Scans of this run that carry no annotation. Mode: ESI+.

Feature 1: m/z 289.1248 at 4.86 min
81.0685:84 99.1207:90 122.0633:84 139.0733:66 199.1316:84 227.1973:114 228.2044:79 267.8885:71 287.1083:467 289.1242:999

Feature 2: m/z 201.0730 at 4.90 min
146.9596:82 155.9740:98 158.9669:90 161.0127:87 165.9668:85 176.9892:131 178.9577:68 183.1349:65 201.0722:999

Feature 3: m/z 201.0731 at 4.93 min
81.0688:96 87.0305:67 115.0389:85 120.0440:69 132.9577:94 146.9615:47 155.9718:42 156.9825:89 171.1146:51 201.0740:999

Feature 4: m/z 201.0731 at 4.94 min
87.0309:48 137.1314:55 147.1168:52 154.0604:75 155.9797:89 164.1117:57 165.1284:50 176.9673:67 201.0724:999

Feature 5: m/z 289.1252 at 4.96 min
97.9071:112 109.1014:162 111.1187:115 141.0155:159 183.1775:100 227.1983:265 252.2641:93 287.1104:389 287.1412:180 289.1240:999

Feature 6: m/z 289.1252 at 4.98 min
81.0711:154 110.1018:80 114.9440:72 123.0770:76 139.0032:68 153.1190:70 227.1988:423 231.0858:62 287.1139:148 289.1234:999

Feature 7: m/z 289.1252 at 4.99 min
89.0623:93 95.0851:61 97.0626:74 175.1403:53 191.1710:46 241.0402:85 245.1775:49 271.2002:70 287.1089:228 289.1248:999

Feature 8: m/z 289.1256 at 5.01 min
93.0643:75 227.1966:73 228.2009:49 240.1132:44 253.2232:107 283.8949:78 287.1148:291 289.1248:999

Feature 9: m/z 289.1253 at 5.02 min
94.0737:111 151.9520:77 162.9645:79 165.1624:77 195.1366:87 201.0444:89 227.2001:460 235.2315:96 287.1078:392 289.1254:999

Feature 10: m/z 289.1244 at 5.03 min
85.0651:80 85.1014:68 135.1114:82 176.9648:101 183.1714:120 227.1984:172 242.0700:78 254.2441:82 287.1079:99 289.1248:999

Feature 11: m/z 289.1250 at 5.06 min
97.0654:73 109.0999:68 129.0885:64 171.0135:70 183.1705:68 249.1842:64 287.1089:299 287.1543:70 287.2254:95 289.1282:999

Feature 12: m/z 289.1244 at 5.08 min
86.1029:54 113.0566:78 147.1161:62 171.0115:58 176.0466:56 227.1988:120 228.1351:54 287.0818:70 287.1126:165 289.1266:999

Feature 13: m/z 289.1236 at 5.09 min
95.0826:109 124.0874:183 167.1066:117 213.1465:155 227.2029:136 228.2047:171 264.8377:167 277.1631:132 287.1223:163 289.1227:999

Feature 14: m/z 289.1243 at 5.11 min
98.1072:111 137.0069:108 183.1764:150 189.1349:129 227.1996:300 229.0520:117 264.9172:132 271.1975:120 287.1112:201 289.1242:999

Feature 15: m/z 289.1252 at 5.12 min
85.0706:85 89.0607:91 95.0821:120 110.9969:88 113.0612:88 121.9632:176 183.1743:149 287.1149:522 287.2734:101 289.1224:999

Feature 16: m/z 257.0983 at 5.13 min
121.9666:115 122.9162:109 133.0865:124 198.9224:112 203.1745:109 230.8831:109 239.1467:109 239.2452:124 240.1491:89 257.0989:999

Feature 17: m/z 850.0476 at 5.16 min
175.9882:63 212.9154:50 243.9416:77 245.9385:80 246.9223:60 247.9294:62 675.9744:137 807.9997:999 809.0082:167 850.0435:83

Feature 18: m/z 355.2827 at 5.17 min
85.0687:58 93.0720:60 132.0746:57 141.1100:62 176.1398:64 193.9442:96 295.2794:74 323.2291:97 353.2224:136 355.2807:999

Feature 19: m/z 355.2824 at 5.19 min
75.0999:62 77.0032:53 89.0612:51 133.9739:51 153.1653:49 195.1233:47 321.1621:54 331.3047:94 353.2296:109 355.2800:999

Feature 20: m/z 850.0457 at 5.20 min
243.9392:69 245.9353:99 246.9211:80 320.9197:63 451.9520:71 563.9643:61 675.9755:96 731.4165:71 808.0025:999 809.0061:221

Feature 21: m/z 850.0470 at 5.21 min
236.9629:75 245.9360:69 299.9279:83 317.9404:65 543.9612:86 671.4229:69 675.9828:180 807.9958:999 808.9991:178 850.0444:114

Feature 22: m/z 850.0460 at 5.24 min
164.9612:44 247.9346:43 431.9477:50 543.9766:45 675.9751:109 807.9989:999 809.0038:90 850.0465:57

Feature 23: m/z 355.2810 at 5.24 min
75.0273:95 136.0681:89 141.1116:87 173.8654:79 313.2912:137 314.2907:79 331.3033:149 349.8379:77 353.2374:163 355.2847:999

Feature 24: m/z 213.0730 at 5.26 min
89.0585:145 133.0833:104 134.0863:45 143.0834:44 170.1913:42 174.9880:35 195.1194:209 213.0756:999

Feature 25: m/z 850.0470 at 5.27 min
212.9144:55 245.9414:58 246.9211:75 339.9425:57 563.9673:53 655.9695:76 675.9771:54 808.0026:999 809.0003:118 850.0473:129

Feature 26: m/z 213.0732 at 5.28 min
95.0839:53 107.0682:71 133.0869:49 158.0249:34 177.1103:83 195.1229:241 196.1202:58 213.0733:999

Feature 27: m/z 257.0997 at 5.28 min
93.0720:121 125.0594:133 133.0892:205 134.0805:121 159.1378:113 166.0759:157 211.9545:133 239.1544:218 255.1503:145 257.1014:999

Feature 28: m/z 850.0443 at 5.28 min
147.1164:45 245.9368:82 297.2425:43 543.9542:51 675.9856:122 808.0019:999 809.0059:120 850.0446:91

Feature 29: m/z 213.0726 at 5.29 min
83.0595:55 84.0785:32 89.0598:132 133.0858:34 151.0969:48 154.0018:32 156.9735:44 195.1247:90 213.0723:999

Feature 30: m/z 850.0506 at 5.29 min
133.0995:52 243.9425:96 245.9346:118 543.9569:60 656.0110:51 675.9637:57 731.4301:101 808.0000:999 809.0052:188 850.0547:99

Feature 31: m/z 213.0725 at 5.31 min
133.0851:269 188.9315:70 195.1207:168 213.0728:999

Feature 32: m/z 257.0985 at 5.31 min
89.0596:143 89.1164:29 195.1207:91 223.1628:49 233.9373:82 239.1483:58 240.1524:60 255.2515:45 257.0989:999

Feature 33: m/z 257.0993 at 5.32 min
89.0612:89 111.1158:106 133.0859:110 159.1196:142 205.1254:113 233.1915:149 233.8951:181 239.1568:174 239.2382:96 257.1005:999

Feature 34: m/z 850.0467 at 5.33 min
123.0776:43 245.9376:114 256.9671:62 299.9264:74 541.2435:45 563.9541:64 675.9941:70 808.0005:999 808.9971:264 850.0431:145

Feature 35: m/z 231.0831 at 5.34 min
87.0434:105 157.9668:116 170.0848:85 184.9266:51 212.1650:91 231.0829:999

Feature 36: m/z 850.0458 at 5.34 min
131.0892:42 230.9265:44 245.9362:81 246.9197:76 563.9698:43 675.9811:50 808.0017:999 809.0018:245 850.0577:103

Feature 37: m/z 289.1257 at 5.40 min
85.0994:54 121.1020:80 146.9937:44 174.9599:36 199.1315:54 205.1662:35 227.2045:222 249.0916:36 287.1071:342 289.1254:999

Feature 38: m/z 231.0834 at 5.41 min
166.9085:87 187.1174:85 212.1713:132 213.1113:42 213.1636:66 231.0835:999

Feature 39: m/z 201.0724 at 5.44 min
81.0671:52 83.9270:58 97.0646:125 114.9716:93 155.9777:183 177.9600:102 194.9812:84 201.0761:999

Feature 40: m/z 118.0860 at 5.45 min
98.9816:110 118.0841:999

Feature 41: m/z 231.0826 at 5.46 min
129.1526:62 211.7904:162 216.1365:166 217.9284:100 231.0815:999

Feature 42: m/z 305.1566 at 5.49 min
120.0574:97 128.0629:149 136.1233:129 205.9438:121 233.9830:129 241.0120:121 301.9917:85 303.1435:709 303.3062:242 305.1556:999

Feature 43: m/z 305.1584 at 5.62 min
125.0574:118 164.0951:137 164.9075:118 175.1461:115 199.1733:81 249.1816:109 299.9149:103 303.1018:162 303.1399:999 305.1581:753

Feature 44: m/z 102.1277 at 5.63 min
101.0002:144 101.0715:144 102.1272:999

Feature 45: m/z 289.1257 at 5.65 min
83.0832:89 115.0546:79 171.1109:84 183.1741:157 187.0628:81 227.2050:351 228.2024:84 248.8974:129 287.1094:273 289.1243:999

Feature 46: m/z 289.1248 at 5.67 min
85.0556:81 111.0873:106 119.0623:89 209.0474:104 218.8715:94 227.2007:385 229.0072:72 264.8328:69 287.1107:385 289.1228:999

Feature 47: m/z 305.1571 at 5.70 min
108.9595:94 124.9714:126 199.1693:227 217.1023:94 240.8808:79 257.9980:64 283.9233:84 303.0988:76 303.1377:575 305.1573:999

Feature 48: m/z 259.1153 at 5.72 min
175.1457:24 187.0462:24 199.1685:19 223.9501:27 231.9048:11 259.1148:999

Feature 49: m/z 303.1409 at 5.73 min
131.0468:93 133.0866:71 199.1829:93 238.8849:69 247.2380:75 261.9688:88 284.2932:75 301.1264:267 301.2180:77 303.1436:999

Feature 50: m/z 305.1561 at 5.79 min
111.1169:101 113.0584:140 260.1133:53 303.1410:798 305.1553:999

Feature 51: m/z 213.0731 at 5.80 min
89.0586:100 110.0702:70 117.0680:85 121.9694:65 195.1241:247 206.9787:52 213.0717:999

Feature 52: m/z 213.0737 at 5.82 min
89.0555:49 129.0442:92 150.1304:74 195.1266:319 196.0898:123 213.0737:999

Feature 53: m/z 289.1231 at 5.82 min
134.1049:77 174.9616:74 183.1694:61 184.1634:113 196.8668:82 228.1988:143 252.8630:102 287.1078:213 287.1416:97 289.1249:999

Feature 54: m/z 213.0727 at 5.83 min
92.9465:92 95.0865:69 106.0351:84 107.0715:79 109.0989:84 150.0519:79 157.0979:74 170.0561:79 195.1247:369 213.0713:999

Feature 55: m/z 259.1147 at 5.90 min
85.0477:13 86.0962:27 97.0965:25 116.1062:18 230.2477:21 254.8945:20 257.2690:173 259.1147:999

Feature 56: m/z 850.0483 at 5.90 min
171.1232:53 245.9377:139 246.9214:111 299.9302:93 411.9466:93 543.9635:59 563.9681:120 675.9775:95 808.0015:999 809.0029:129

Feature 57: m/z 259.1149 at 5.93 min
119.0908:45 130.1453:30 173.8683:45 192.8722:47 259.1146:999

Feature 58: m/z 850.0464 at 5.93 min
185.9513:46 245.9390:58 256.9664:44 411.9440:44 675.9747:81 676.9766:43 808.0035:999 809.0043:186 850.0463:165

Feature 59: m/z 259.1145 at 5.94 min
147.0811:42 169.0642:28 243.9014:26 255.8399:21 257.1384:22 257.2503:33 257.3241:18 259.1142:999

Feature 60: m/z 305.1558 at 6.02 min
107.0707:143 135.1142:181 183.1138:57 199.1725:338 201.1699:119 220.0841:128 300.3062:62 300.7520:214 303.1409:937 305.1560:999

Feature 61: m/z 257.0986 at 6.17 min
96.0896:60 133.0881:135 155.0817:38 177.1135:79 196.1361:36 200.1726:52 230.8922:64 239.1472:274 257.0983:999

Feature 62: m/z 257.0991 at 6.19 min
133.0840:411 166.9212:164 187.0454:534 196.0234:287 239.1523:999 240.1436:315

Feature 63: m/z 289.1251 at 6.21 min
107.0692:196 109.0990:220 137.0993:208 204.8831:172 223.1210:160 227.2040:143 265.8870:155 266.8953:256 287.1117:999 287.1589:220

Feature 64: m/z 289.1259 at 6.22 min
83.0463:102 121.0281:105 177.1277:143 183.1773:143 217.1597:93 227.1982:112 228.2084:109 245.1137:130 287.1093:195 289.1273:999

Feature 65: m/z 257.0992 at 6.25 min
83.0605:639 87.0445:700 88.0607:600 88.0777:999 133.0898:420 167.0670:440 172.1375:560 221.1851:679

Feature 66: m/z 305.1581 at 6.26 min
87.0433:56 89.0491:83 149.0789:76 168.9815:93 303.1081:61 303.1397:359 303.1772:37 303.2236:68 303.3024:54 305.1578:999

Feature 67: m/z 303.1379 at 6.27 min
103.0730:71 163.1412:75 202.0385:69 207.1182:43 257.1978:114 275.0702:50 285.2533:41 301.1141:69 301.1399:53 303.1402:999

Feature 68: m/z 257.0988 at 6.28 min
93.0692:131 102.0920:156 151.0948:122 153.1043:143 179.1381:131 213.2397:76 239.1488:169 252.9575:164 257.0974:999

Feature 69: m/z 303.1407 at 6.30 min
91.0497:75 200.1633:49 301.1224:78 301.1648:83 301.2545:94 303.1405:999

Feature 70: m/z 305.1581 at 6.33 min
163.0755:120 165.0240:49 177.1713:120 199.1679:120 217.1950:49 303.1011:141 303.1341:448 303.2716:71 305.1584:999

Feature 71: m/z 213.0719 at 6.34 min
81.0684:91 135.1149:125 159.1162:78 177.1590:106 194.1153:125 195.1218:88 213.0725:999

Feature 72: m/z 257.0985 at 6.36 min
89.0534:125 102.0878:46 133.0852:133 148.1225:140 167.0826:99 173.0967:179 211.0542:205 237.1042:152 255.2281:198 257.1002:999

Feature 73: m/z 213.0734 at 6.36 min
107.0705:43 152.1032:37 195.1224:144 213.0718:999

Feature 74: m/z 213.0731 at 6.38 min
102.0889:96 178.1195:127 183.9251:88 195.1240:151 196.1284:219 213.0723:999

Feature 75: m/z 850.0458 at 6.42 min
245.9346:107 675.9820:97 808.0000:999 809.0059:237 850.0458:144

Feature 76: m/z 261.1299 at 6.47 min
87.0389:32 113.0906:25 159.9816:27 199.1658:37 203.1090:24 228.9061:22 244.0844:25 244.1693:17 259.1139:208 261.1297:999

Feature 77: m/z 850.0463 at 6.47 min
175.9883:82 245.9389:169 247.9311:76 248.9159:40 609.4556:41 675.9791:153 807.9982:999 809.0013:128 810.0252:43 850.0402:137

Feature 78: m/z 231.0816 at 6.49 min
112.0844:118 121.1027:50 155.0653:79 184.8896:136 231.0809:999

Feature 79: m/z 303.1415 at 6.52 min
97.1005:98 103.0596:32 239.8845:92 301.1262:320 301.2068:133 303.1382:999

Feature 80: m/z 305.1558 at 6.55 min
156.0903:92 165.0623:92 243.1453:72 257.0426:100 284.2956:89 298.9174:75 303.0999:97 303.1411:604 303.3149:95 305.1584:999

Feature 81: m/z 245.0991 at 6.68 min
99.0799:49 243.2975:78 245.0988:999

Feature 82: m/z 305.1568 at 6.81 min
89.0582:174 93.0686:128 95.0830:137 199.1690:142 241.8785:110 280.8475:119 302.8576:50 303.1057:307 303.1435:495 305.1545:999

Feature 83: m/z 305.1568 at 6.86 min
110.0973:144 172.1377:131 199.1694:255 259.1114:111 303.1410:845 303.2286:104 305.1576:999

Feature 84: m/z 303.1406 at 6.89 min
106.9984:94 121.0995:163 174.1224:106 180.1666:216 203.0557:94 258.2807:122 301.1201:493 301.1812:90 301.2521:82 303.1414:999

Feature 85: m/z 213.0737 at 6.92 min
89.0593:76 97.0630:106 133.0885:191 171.9337:87 177.1099:49 195.1265:104 196.0762:60 213.0722:999

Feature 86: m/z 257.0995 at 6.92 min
112.1232:132 133.0875:136 154.0564:127 155.0476:181 155.0655:123 255.2301:218 257.0994:999

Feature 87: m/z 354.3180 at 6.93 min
75.0250:999 90.0565:661 93.0378:645 94.0331:599 101.0984:692 193.1019:692 313.2867:953 314.2960:645 331.3012:815 332.3054:968

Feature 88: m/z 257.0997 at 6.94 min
83.0501:161 97.1048:165 163.1094:146 193.0772:127 193.1527:142 193.9961:135 216.0702:138 239.1448:355 255.1229:123 257.0998:999

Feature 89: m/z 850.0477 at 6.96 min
245.9379:76 675.9818:148 807.9988:999 808.9968:158 850.0445:94

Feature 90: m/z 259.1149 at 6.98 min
113.0588:21 126.9622:23 168.0145:13 184.2027:18 257.1014:16 259.1149:999

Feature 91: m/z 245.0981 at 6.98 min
81.0661:60 221.8757:65 245.0998:999

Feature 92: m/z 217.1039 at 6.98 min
82.0698:22 83.0508:13 200.1191:25 217.1045:999

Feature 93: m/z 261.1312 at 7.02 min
142.9638:32 236.8836:18 259.1151:80 261.1307:999

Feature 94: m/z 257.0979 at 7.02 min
82.0751:144 121.1002:152 133.0825:165 146.0601:119 165.1286:190 168.0854:97 231.8640:89 240.1506:169 255.2298:148 257.0996:999

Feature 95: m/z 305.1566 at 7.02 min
113.0551:125 115.0033:50 137.1284:113 174.8964:142 217.1554:101 303.0986:86 303.1374:468 305.1545:999

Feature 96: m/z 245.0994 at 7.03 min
75.0448:35 88.0767:53 119.0858:48 226.1807:102 243.2837:80 245.0990:999

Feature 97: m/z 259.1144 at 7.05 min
87.0377:13 227.1450:19 257.2656:35 259.1127:999

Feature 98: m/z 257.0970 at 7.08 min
105.0735:125 133.0829:62 168.0837:86 230.0824:84 239.1428:159 240.1468:70 257.1007:999

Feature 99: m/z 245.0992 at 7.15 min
135.1158:86 137.1301:102 174.0001:50 190.9944:68 227.1814:82 243.0818:71 243.2897:82 245.1000:999

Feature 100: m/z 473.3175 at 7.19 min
173.0361:162 229.0938:88 249.0657:633 250.0701:272 305.1286:460 361.1925:999 417.2519:955 418.2664:184 471.3254:180 473.3152:460

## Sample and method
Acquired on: maXis
Method: RP C18 LC-MS/MS positive, maXis qTOF
Run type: blank
Title: AMG 500 antibiotics 09222016
